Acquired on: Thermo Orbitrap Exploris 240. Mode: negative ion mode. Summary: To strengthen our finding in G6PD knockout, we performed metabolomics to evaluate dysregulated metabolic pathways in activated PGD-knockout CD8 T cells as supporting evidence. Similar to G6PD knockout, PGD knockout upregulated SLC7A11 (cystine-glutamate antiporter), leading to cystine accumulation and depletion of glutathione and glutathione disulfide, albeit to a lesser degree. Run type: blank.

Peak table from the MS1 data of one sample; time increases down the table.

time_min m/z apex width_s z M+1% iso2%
3.87 285.207 6.9e4 4 - - -
3.87 273.135 5.5e4 5 - - -
3.87 213.077 5.4e4 5 - - -
3.87 236.105 5.4e4 5 - - -
3.87 158.127 5.1e4 5 - - -
3.87 311.223 4.9e4 5 - - -
3.87 347.170 4.8e4 5 - - -
3.87 317.161 4.8e4 5 - - -
3.87 143.071 4.6e4 5 - - -
3.87 227.691 4.5e4 7 - - -
3.87 215.093 4.2e4 6 - - -
3.87 229.145 4.0e4 5 - - -
3.87 277.129 3.9e4 5 - - -
3.87 201.113 3.9e4 6 - - -
3.87 257.140 3.9e4 5 - - -
3.87 187.134 3.8e4 6 - - -
3.87 205.054 3.7e4 4 - - -
3.87 221.082 3.6e4 6 - - -
3.87 211.134 3.5e4 6 - - -
3.87 221.155 3.3e4 5 - - -
3.87 169.123 3.2e4 5 - - -
3.87 127.076 3.1e4 5 - - -
3.87 287.186 2.9e4 5 - - -
3.87 211.098 2.8e4 5 - - -
3.87 215.129 2.6e4 5 - - -
3.87 315.145 2.6e4 5 - - -
3.87 197.082 2.5e4 6 - - -
3.87 275.114 2.5e4 5 - - -
3.87 173.045 2.4e4 6 - - -
3.87 201.150 2.4e4 5 - - -
3.87 239.129 2.4e4 5 - - -
3.87 257.176 2.2e4 4 - - -
3.87 183.139 2.1e4 5 - - -
3.87 203.129 2.1e4 5 - - -
3.87 155.071 2.1e4 8 - - -
3.87 197.155 2.1e4 7 - - -
3.87 183.103 2.0e4 8 - - -
3.87 201.077 1.9e4 6 - - -
3.87 375.201 1.9e4 4 - - -
3.87 183.066 1.9e4 4 - - -
3.87 169.850 1.9e4 6 - - -
3.87 235.119 1.8e4 28 - - -
3.87 151.076 1.8e4 5 - - -
3.87 275.151 1.8e4 6 - - -
3.87 285.135 1.7e4 4 - - -
3.87 225.150 1.7e4 6 - - -
3.87 187.061 1.7e4 8 - - -
3.87 169.012 1.6e4 4 - - -
3.87 131.071 1.6e4 8 - - -
3.87 173.082 1.6e4 6 - - -
3.87 177.092 1.4e4 9 - - -
3.87 157.051 1.4e4 8 - - -
3.87 257.103 1.4e4 6 - - -
3.87 310.734 1.1e4 24 - - -
3.87 203.092 9.5e3 15 - - -
3.89 185.118 5.7e4 6 - - -
3.89 335.112 4.5e4 6 - - -
3.89 187.098 3.6e4 8 - - -
3.89 154.947 3.5e4 26 - - -
3.89 163.061 3.0e4 4 - - -
3.89 167.033 2.6e4 5 - - -
3.89 197.093 1.8e4 10 - - -
3.94 334.897 8.6e4 264 - - -
3.94 268.925 1.7e4 259 - - -
3.94 189.943 1.1e4 259 - - -
3.94 347.884 8.1e3 123 - - -
3.94 140.944 4.4e3 49 - - -
3.94 296.763 4.3e3 18 - - -
3.97 400.867 4.9e4 191 - - -
3.97 506.832 8.6e3 171 - - -
3.97 355.871 6.3e3 171 - - -
3.97 408.854 5.8e3 86 - - -
3.97 346.851 5.7e3 255 - - -
3.97 292.767 4.6e3 38 - - -
3.97 188.945 3.6e3 11 - - -
3.97 308.864 3.3e3 15 - - -
4.00 125.900 9.1e4 12 - - -
4.00 105.936 2.0e4 49 - - -
4.00 212.835 1.8e4 47 - - -
4.00 174.955 1.1e4 72 - - -
4.00 216.830 6.0e3 50 - - -
4.00 313.852 4.5e3 90 - - -
4.00 417.817 3.9e3 83 - - -
4.00 137.938 3.6e3 61 - - -
4.00 361.875 3.5e3 48 - - -
4.00 135.082 3.2e3 11 - - -
4.00 226.841 3.1e3 9 - - -
4.00 203.853 3.1e3 17 - - -
4.03 242.176 3.1e4 15 - - -
4.03 376.906 2.1e4 106 - - -
4.03 168.999 4.8e3 11 - - -
4.03 244.910 4.0e3 44 - - -
4.03 168.066 3.7e3 42 - - -
4.03 271.946 3.2e3 44 - - -
4.06 196.867 1.0e4 43 - - -
4.06 194.869 1.0e4 41 - - -
4.06 141.916 7.5e3 187 - - -
4.06 107.934 6.9e3 51 - - -
4.06 406.868 6.4e3 129 - - -
4.06 241.120 5.2e3 21 - - -
4.06 201.855 3.6e3 50 - - -
4.06 251.838 3.1e3 33 - - -
4.06 302.848 2.9e3 9 - - -
4.10 214.833 1.7e4 47 1 21 -
4.10 416.898 1.1e4 93 - - -
4.10 181.928 1.0e4 115 - - -
4.10 311.854 9.4e3 182 - - -
4.10 287.893 7.0e3 72 - - -
4.10 188.965 5.0e3 94 - - -
4.10 117.004 4.1e3 41 - - -
4.10 141.020 3.6e3 19 - - -
4.13 246.981 2.1e4 57 - - -
4.13 201.025 1.8e4 52 - - -
4.13 286.974 1.5e4 57 - - -
4.13 352.944 1.1e4 53 - - -
4.13 90.971 9.9e3 53 - - -
4.13 174.992 7.3e3 54 - - -
4.13 232.979 7.2e3 55 - - -
4.13 392.937 6.3e3 48 - - -
4.13 402.898 4.6e3 73 - - -
4.13 222.969 4.2e3 46 - - -
4.13 178.903 4.1e3 86 - - -
4.13 145.971 3.6e3 17 - - -
4.13 203.082 3.1e3 11 - - -
4.13 161.885 3.0e3 12 - - -
4.13 195.051 2.9e3 19 - - -
4.16 310.935 3.9e4 124 - - -
4.16 340.923 8.4e3 110 - - -
4.16 322.886 7.9e3 116 - - -
4.16 156.943 5.1e3 57 - - -
4.16 328.880 5.0e3 54 - - -
4.16 458.909 4.0e3 44 - - -
4.16 302.948 3.7e3 39 - - -
4.16 195.906 3.6e3 54 - - -
4.16 304.918 3.0e3 39 - - -
4.16 408.911 3.0e3 17 - - -
4.19 183.926 4.8e3 182 - - -
4.19 277.166 4.5e3 46 - - -
4.19 327.885 4.1e3 67 - - -
4.19 498.845 4.0e3 42 - - -
4.19 221.067 4.0e3 106 - - -
4.22 154.947 3.4e4 65 - - -
4.22 142.996 2.7e4 85 - - -
4.22 159.015 5.5e3 55 - - -
4.22 312.902 3.8e3 42 - - -
4.22 512.833 3.1e3 33 - - -
4.26 227.692 1.1e4 35 - - -
4.26 351.845 5.0e3 202 - - -
4.26 194.961 4.7e3 82 - - -
4.26 188.914 4.2e3 40 - - -
4.26 394.850 3.7e3 40 - - -
4.26 273.917 3.5e3 13 - - -
4.26 101.981 2.7e3 11 - - -
4.32 276.943 8.3e3 71 - - -
4.32 262.908 5.5e3 61 - - -
4.32 199.958 4.5e3 65 - - -
4.32 302.891 3.9e3 94 - - -
4.32 262.955 3.1e3 37 - - -
4.32 366.875 3.0e3 16 - - -
4.32 291.895 2.5e3 18 - - -
4.34 224.166 5.2e3 9 - - -
4.34 188.935 4.4e3 42 - - -
4.34 428.848 4.1e3 131 - - -
4.34 116.043 2.8e3 18 - - -
4.37 254.961 1.0e4 70 - - -
4.37 280.958 7.5e3 77 - - -
4.37 113.024 5.9e3 56 - - -
4.37 178.929 3.9e3 48 - - -
4.37 156.001 2.9e3 33 - - -
4.37 248.987 2.8e3 25 - - -
4.40 392.880 1.0e4 147 - - -
4.40 264.926 5.4e3 81 - - -
4.40 88.040 4.0e3 75 - - -
4.40 412.823 3.9e3 73 - - -
4.40 141.014 3.7e3 33 - - -
4.40 500.825 3.5e3 27 - - -
4.43 362.905 5.4e3 112 - - -
4.43 71.014 5.1e3 149 - - -
4.43 158.970 3.8e3 52 - - -
4.43 298.925 3.5e3 42 - - -
4.43 322.892 3.2e3 31 - - -
4.43 276.714 3.1e3 14 - - -
4.43 160.849 2.6e3 16 - - -
4.43 228.839 2.4e3 14 - - -
4.45 144.976 9.3e4 640 - - -
4.45 89.026 4.2e3 23 - - -
4.45 144.067 4.0e3 96 - - -
4.45 94.983 3.6e3 16 - - -
4.45 485.069 3.3e3 79 - - -
4.45 137.028 2.9e3 35 - - -
4.45 408.911 2.9e3 11 - - -
4.48 114.980 7.0e3 72 - - -
4.48 432.873 6.7e3 136 - - -
4.48 482.871 6.2e3 90 - - -
4.48 368.918 4.7e3 59 - - -
4.48 203.853 3.9e3 13 - - -
4.48 188.945 3.9e3 70 - - -
4.48 120.017 3.7e3 64 - - -
4.48 185.093 3.5e3 56 - - -
4.48 221.921 3.5e3 35 - - -
4.48 214.958 3.4e3 73 - - -
4.48 256.961 3.0e3 25 - - -
4.52 278.922 3.8e3 67 - - -
4.52 363.858 3.0e3 12 - - -
4.52 196.984 3.0e3 31 - - -
4.52 308.864 2.9e3 16 - - -
4.55 167.852 3.1e3 16 - - -
4.58 138.999 1.0e4 138 - - -
4.58 176.934 8.7e3 107 - - -
4.58 308.855 4.0e3 102 - - -
4.61 141.019 9.0e3 24 - - -
4.61 134.923 4.2e3 79 - - -
4.61 224.093 2.5e3 14 - - -
4.65 197.994 3.9e3 71 - - -
4.65 89.026 3.4e3 15 - - -
4.68 190.944 5.3e3 183 - - -
4.68 121.032 4.9e3 19 - - -
4.68 217.108 3.5e3 46 - - -
4.68 526.819 3.4e3 36 - - -
4.71 139.906 4.1e3 58 - - -
4.71 178.963 3.7e3 102 - - -
4.71 241.001 3.0e3 25 - - -
4.74 356.903 5.5e3 158 - - -
4.74 242.883 5.1e3 251 - - -
4.74 250.940 4.3e3 118 - - -
4.74 368.876 3.9e3 60 - - -
4.74 500.825 3.6e3 31 - - -
4.74 183.139 3.6e3 58 - - -
4.77 103.999 2.1e4 129 - - -
4.80 316.879 5.1e3 141 - - -
4.80 328.885 5.1e3 155 - - -
4.80 145.983 3.8e3 141 - - -
4.80 380.861 3.5e3 13 - - -
4.80 174.966 3.3e3 48 - - -
4.80 299.914 3.2e3 17 - - -
4.83 358.879 6.7e3 90 - - -
4.83 302.940 4.0e3 92 - - -
4.83 297.918 3.8e3 102 - - -
4.87 398.872 4.8e3 77 - - -
4.87 118.918 4.1e3 62 - - -
4.87 321.896 4.0e3 73 - - -
4.90 420.854 6.3e3 146 - - -
4.90 359.891 4.8e3 156 - - -
4.93 336.899 6.6e3 108 - - -
4.93 422.842 4.8e3 92 - - -
4.93 183.005 4.1e3 184 - - -
4.93 313.079 4.1e3 144 - - -
4.93 141.014 3.9e3 35 - - -
4.93 244.910 3.9e3 12 - - -
4.93 135.971 3.7e3 37 - - -
4.93 372.878 3.6e3 85 - - -
4.93 115.003 3.2e3 19 - - -
4.93 222.885 2.7e3 25 - - -
4.96 366.843 9.2e3 177 - - -
4.96 260.929 8.7e3 129 - - -
4.96 522.806 5.6e3 167 - - -
4.96 368.869 3.6e3 12 - - -
4.96 158.945 3.4e3 57 - - -
4.96 277.931 3.1e3 15 - - -
4.96 155.071 2.9e3 27 - - -
5.00 156.948 6.6e3 162 - - -
5.00 244.985 6.0e3 175 - - -
5.00 319.900 5.4e3 156 - - -
5.00 275.936 4.4e3 100 - - -
5.03 198.938 4.3e3 157 - - -
5.03 418.817 3.7e3 126 - - -
5.03 363.858 2.9e3 19 - - -
5.03 268.131 2.8e3 12 - - -
5.06 118.934 1.0e4 139 - - -
5.06 229.935 5.8e3 200 - - -
5.06 72.970 4.0e3 112 - - -
5.06 304.870 3.5e3 73 - - -
5.06 256.914 3.5e3 60 - - -
5.06 322.950 3.3e3 40 - - -
5.06 242.892 2.9e3 12 - - -
5.09 206.976 3.4e4 29 - - -
5.09 208.973 2.0e4 8 - - -
5.09 178.973 7.0e3 164 - - -
5.09 198.920 5.9e3 159 - - -
5.09 188.934 4.6e3 160 - - -
5.09 442.834 3.4e3 33 - - -
5.12 272.922 3.3e4 415 - - -
5.12 114.938 2.9e4 133 - - -
5.12 223.900 3.7e3 52 - - -
5.12 234.158 3.6e3 94 - - -
5.12 213.015 3.4e3 55 - - -
5.12 233.103 2.9e3 12 - - -
5.12 370.816 2.9e3 21 - - -
5.16 227.690 1.1e4 74 - - -
5.16 218.976 6.9e3 158 - - -
5.16 282.911 6.3e3 169 - - -
5.16 178.934 5.7e3 189 - - -
5.16 113.024 4.9e3 21 - - -
5.16 230.936 4.1e3 64 - - -
5.16 219.940 4.0e3 73 - - -
5.16 348.129 3.6e3 66 - - -
5.16 144.045 2.9e3 23 - - -
5.19 310.878 7.7e4 247 - - -
5.19 416.841 2.8e4 259 - - -
5.19 392.837 4.7e3 142 - - -
5.19 268.963 4.2e3 169 - - -
5.19 160.015 3.1e3 40 - - -
5.19 158.970 2.8e3 15 - - -
5.22 350.869 4.5e4 250 - - -
5.22 456.834 8.7e3 243 - - -
5.22 367.881 3.7e3 35 - - -
5.22 258.969 3.7e3 97 - - -
5.25 432.815 7.5e3 177 - - -
5.25 348.881 4.1e3 143 - - -
5.25 98.934 3.4e3 42 - - -
5.25 262.856 3.0e3 27 - - -
5.25 141.092 2.6e3 17 - - -
5.25 132.871 2.5e3 14 - - -
5.29 253.773 1.1e4 114 - - -
5.29 215.903 9.8e3 126 - - -
5.29 119.976 6.0e3 100 - - -
5.29 309.175 5.1e3 149 - - -
5.29 354.841 4.8e3 159 - - -
5.29 312.876 4.5e3 173 - - -
5.29 222.991 3.4e3 35 - - -
5.32 180.879 4.1e3 87 - - -
5.32 500.824 2.7e3 14 - - -
5.35 227.692 9.6e3 21 - - -
5.35 412.823 3.1e3 12 - - -
5.38 182.923 6.4e3 43 - - -
5.38 246.904 6.1e3 183 - - -
5.38 322.950 3.3e3 19 - - -
5.38 328.864 3.3e3 23 - - -
5.38 183.066 2.9e3 14 - - -
5.42 162.999 1.7e4 226 - - -
5.42 330.663 7.4e3 97 - - -
5.42 442.834 3.7e3 19 - - -
5.45 236.759 7.3e4 108 - - -
5.45 274.716 3.6e3 16 - - -
5.45 338.859 3.5e3 41 - - -
5.45 169.012 3.5e3 39 - - -
5.45 229.144 3.0e3 43 - - -
5.48 426.859 8.2e3 142 - - -
5.48 217.901 6.0e3 126 - - -
5.48 163.908 4.0e3 58 - - -
5.48 227.165 3.5e3 21 - - -
5.48 217.012 3.1e3 54 - - -
5.48 335.900 3.0e3 47 - - -
5.51 182.923 9.7e3 21 - - -
5.51 188.945 4.8e3 45 - - -
5.51 98.967 4.6e3 85 - - -
5.51 165.056 3.2e3 33 - - -
5.51 232.772 2.9e3 21 - - -
5.51 348.129 2.8e3 17 - - -
5.55 326.852 1.3e4 234 - - -
5.58 238.757 1.1e4 110 - - -
5.61 332.660 8.1e3 74 - - -
5.61 197.959 5.4e3 41 - - -
5.61 334.658 5.1e3 79 - - -
5.61 408.854 4.7e3 15 - - -
5.61 120.949 4.3e3 85 - - -
5.61 120.017 3.6e3 21 - - -
5.61 155.071 3.3e3 17 - - -
5.61 294.179 3.3e3 17 - - -
5.64 316.727 7.4e3 97 - - -
5.64 328.665 4.2e3 29 - - -
5.67 274.716 3.3e3 12 - - -
5.67 257.240 2.9e3 12 - - -
5.71 118.993 4.7e3 158 - - -
5.71 188.945 3.8e3 10 - - -
5.74 248.895 1.1e4 89 - - -
5.74 308.002 5.0e3 70 - - -
5.74 141.014 4.7e3 12 - - -
5.74 239.077 3.3e3 21 - - -
5.74 76.959 2.9e3 10 - - -
5.77 248.973 1.4e4 127 - - -
5.77 352.861 9.1e3 97 - - -
5.77 264.869 4.8e3 74 - - -
5.77 304.862 3.4e3 21 - - -
5.77 389.290 3.2e3 35 - - -
5.80 138.860 2.0e4 101 - - -
5.80 118.952 1.5e4 101 - - -
5.80 240.866 8.3e3 95 - - -
5.80 227.693 6.6e3 14 - - -
5.80 368.835 5.4e3 89 - - -
5.80 392.854 4.6e3 64 - - -
5.80 262.929 4.2e3 76 - - -
5.80 262.983 3.8e3 102 - - -
5.84 180.926 4.4e4 89 - - -
5.84 246.898 3.6e4 89 - - -
5.84 170.833 1.8e4 50 - - -
5.84 286.891 1.7e4 95 - - -
5.84 262.872 1.4e4 93 - - -
5.84 196.900 1.1e4 89 - - -
5.84 172.830 1.0e4 41 - - -
5.84 119.947 8.9e3 64 - - -
5.84 92.928 8.8e3 54 - - -
5.84 302.865 8.5e3 95 - - -
5.84 140.934 7.5e3 93 - - -
5.84 94.925 5.8e3 50 - - -
5.84 222.937 5.3e3 91 - - -
5.84 336.870 4.7e3 124 - - -
5.84 344.864 3.0e3 23 - - -
5.87 182.923 1.1e4 17 - - -
5.87 168.836 1.0e4 52 - - -
